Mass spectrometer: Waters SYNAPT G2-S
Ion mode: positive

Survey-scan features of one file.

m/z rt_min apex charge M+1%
126.087 9.60 2.3e2 - -
165.140 9.60 2.1e2 - -
165.102 9.60 2.1e2 - -
213.146 9.68 9.6e2 - -
289.154 9.68 8.2e2 - -
152.119 9.68 5.9e2 - -
164.144 9.68 3.8e2 - -
136.022 9.68 3.4e2 - -
161.018 9.68 3.3e2 - -
181.095 9.68 2.4e2 - -
227.956 9.68 2.3e2 - -
455.275 9.68 2.2e2 - -
155.155 9.68 2.0e2 - -
457.290 9.68 2.0e2 - -
206.154 9.68 1.5e2 - -
250.178 9.74 1.5e3 - -
353.267 9.74 1.2e3 - -
144.982 9.74 1.1e3 - -
239.089 9.74 7.8e2 - -
109.076 9.74 6.1e2 - -
383.276 9.74 5.6e2 - -
255.121 9.74 4.7e2 - -
268.850 9.74 4.6e2 - -
427.303 9.74 4.5e2 - -
329.192 9.74 4.1e2 - -
291.193 9.74 2.8e2 - -
624.843 9.74 2.8e2 - -
351.154 9.74 2.7e2 - -
151.049 9.74 2.2e2 - -
345.186 9.74 2.2e2 - -
211.095 9.74 1.9e2 - -
343.131 9.82 1.2e3 - -
339.250 9.82 8.0e2 - -
218.109 9.82 7.6e2 - -
252.876 9.82 7.5e2 - -
273.094 9.82 5.6e2 - -
185.889 9.82 4.7e2 - -
121.040 9.82 4.2e2 - -
279.098 9.82 3.8e2 - -
174.938 9.82 3.6e2 - -
